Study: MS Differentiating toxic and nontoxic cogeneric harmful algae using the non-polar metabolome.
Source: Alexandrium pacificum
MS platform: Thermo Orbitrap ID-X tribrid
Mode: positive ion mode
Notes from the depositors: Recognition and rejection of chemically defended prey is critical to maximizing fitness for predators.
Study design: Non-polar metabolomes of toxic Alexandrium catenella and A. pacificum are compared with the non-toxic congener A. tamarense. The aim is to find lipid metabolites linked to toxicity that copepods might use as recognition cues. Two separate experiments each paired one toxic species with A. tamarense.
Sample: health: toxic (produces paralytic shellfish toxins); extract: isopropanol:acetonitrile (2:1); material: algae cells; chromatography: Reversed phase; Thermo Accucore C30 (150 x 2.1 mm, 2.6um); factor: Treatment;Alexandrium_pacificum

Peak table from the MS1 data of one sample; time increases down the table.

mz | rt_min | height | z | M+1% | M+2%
660.447 | 2.26 | 6.8e5 | - | - | -
443.334 | 2.26 | 6.7e5 | - | - | -
500.431 | 2.26 | 5.9e5 | - | - | -
582.509 | 2.26 | 5.6e5 | 1 | 51 | -
438.379 | 2.27 | 1.7e6 | 1 | 20 | -
676.500 | 2.27 | 1.7e6 | 1 | 31 | -
669.454 | 2.27 | 6.6e5 | 2 | 79 | -
691.467 | 2.27 | 6.0e5 | 2 | 79 | -
394.353 | 2.28 | 1.1e6 | - | - | -
377.326 | 2.28 | 7.0e5 | - | - | -
647.441 | 2.28 | 6.1e5 | - | - | -
386.326 | 2.28 | 5.4e5 | - | - | -
532.421 | 2.29 | 3.7e6 | 1 | 30 | -
289.216 | 2.29 | 1.6e6 | 1 | 24 | -
786.536 | 2.29 | 1.6e6 | 1 | 40 | -
333.300 | 2.29 | 7.7e5 | - | - | -
625.428 | 2.29 | 7.5e5 | 2 | 88 | -
488.794 | 2.29 | 7.0e5 | - | - | -
760.578 | 2.29 | 6.9e5 | - | - | -
965.566 | 2.29 | 5.9e5 | - | - | -
800.495 | 2.30 | 8.2e5 | 1 | 69 | -
603.415 | 2.30 | 6.9e5 | 2 | 75 | -
350.326 | 2.30 | 6.6e5 | - | - | -
407.436 | 2.30 | 6.0e5 | - | - | -
402.300 | 2.30 | 5.1e5 | - | - | -
1008.589 | 2.31 | 1.8e6 | 1 | 56 | 18
818.505 | 2.31 | 1.5e6 | 1 | 55 | -
716.552 | 2.31 | 9.2e5 | - | - | -
990.579 | 2.31 | 8.2e5 | 1 | 68 | -
494.803 | 2.31 | 6.3e5 | - | - | -
495.802 | 2.31 | 5.5e5 | - | - | -
1051.727 | 2.31 | 5.3e5 | 1 | 72 | -
624.468 | 2.31 | 5.3e5 | - | - | -
353.341 | 2.32 | 2.6e6 | 1 | 28 | -
805.450 | 2.32 | 2.0e6 | 1 | 50 | -
772.536 | 2.32 | 2.0e6 | 1 | 45 | -
471.275 | 2.32 | 1.3e6 | - | - | -
784.557 | 2.32 | 1.1e6 | 1 | 52 | -
784.468 | 2.32 | 1.1e6 | 1 | 36 | -
807.466 | 2.32 | 1.0e6 | 1 | 67 | -
798.484 | 2.32 | 9.8e5 | 1 | 46 | -
672.526 | 2.32 | 9.6e5 | 1 | 46 | 38
714.390 | 2.32 | 9.5e5 | - | - | -
559.389 | 2.32 | 9.0e5 | 2 | 79 | -
823.461 | 2.32 | 8.3e5 | 1 | 52 | -
620.393 | 2.32 | 8.3e5 | - | - | -
526.447 | 2.32 | 8.2e5 | 1 | 29 | -
581.401 | 2.32 | 8.1e5 | 2 | 75 | -
387.311 | 2.32 | 8.0e5 | - | - | -
502.810 | 2.32 | 7.7e5 | - | - | -
637.515 | 2.32 | 7.2e5 | 1 | 55 | -
916.571 | 2.32 | 7.0e5 | 1 | 69 | -
749.568 | 2.32 | 6.9e5 | 1 | 67 | -
894.561 | 2.32 | 6.3e5 | 1 | 38 | -
682.489 | 2.32 | 5.3e5 | - | - | -
449.293 | 2.32 | 5.2e5 | - | - | -
427.303 | 2.33 | 3.8e6 | 1 | 28 | -
667.418 | 2.33 | 2.0e6 | 1 | 34 | -
838.547 | 2.33 | 1.8e6 | 1 | 65 | -
628.500 | 2.33 | 1.3e6 | 1 | 36 | 23
537.375 | 2.33 | 1.0e6 | 2 | 36 | -
872.589 | 2.33 | 8.5e5 | - | - | -
515.362 | 2.33 | 7.4e5 | 2 | 45 | -
584.489 | 2.33 | 6.7e5 | - | - | -
502.312 | 2.33 | 6.5e5 | - | - | -
554.478 | 2.33 | 6.5e5 | - | - | -
173.449 | 2.33 | 6.2e5 | - | - | -
419.313 | 2.33 | 5.9e5 | - | - | -
370.368 | 2.33 | 5.2e5 | - | - | -
846.573 | 2.34 | 1.6e6 | 1 | 62 | -
629.347 | 2.34 | 1.3e6 | 1 | 51 | -
662.463 | 2.34 | 1.0e6 | 1 | 51 | -
564.462 | 2.34 | 6.7e5 | - | - | -
542.478 | 2.34 | 6.2e5 | 1 | 41 | -
397.331 | 2.34 | 5.6e5 | - | - | -
690.494 | 2.34 | 5.3e5 | - | - | -
584.473 | 2.34 | 2.1e6 | 1 | 29 | -
624.447 | 2.34 | 1.9e6 | 1 | 41 | -
908.540 | 2.34 | 1.1e6 | 1 | 46 | -
924.639 | 2.34 | 1.0e6 | 1 | 34 | -
648.447 | 2.34 | 9.1e5 | - | - | -
354.337 | 2.34 | 7.7e5 | 1 | 26 | -
968.665 | 2.34 | 7.1e5 | 1 | 47 | -
776.510 | 2.34 | 6.2e5 | 1 | 59 | -
728.510 | 2.34 | 5.5e5 | 1 | 67 | -
691.418 | 2.34 | 5.4e5 | - | - | -
376.319 | 2.34 | 5.1e5 | - | - | -
540.447 | 2.35 | 2.3e6 | 1 | 25 | -
910.640 | 2.35 | 1.2e6 | 1 | 50 | -
802.589 | 2.35 | 9.4e5 | 1 | 42 | -
431.384 | 2.35 | 8.4e5 | - | - | -
400.426 | 2.35 | 8.0e5 | - | - | -
409.347 | 2.35 | 6.3e5 | - | - | -
485.360 | 2.35 | 6.2e5 | - | - | -
508.436 | 2.35 | 6.2e5 | - | - | -
733.519 | 2.35 | 5.8e5 | - | - | -
880.613 | 2.36 | 1.1e6 | 1 | 71 | -
524.504 | 2.36 | 6.9e5 | - | - | -
912.620 | 2.37 | 3.7e6 | 1 | 60 | 17
966.703 | 2.37 | 2.1e6 | 1 | 62 | -
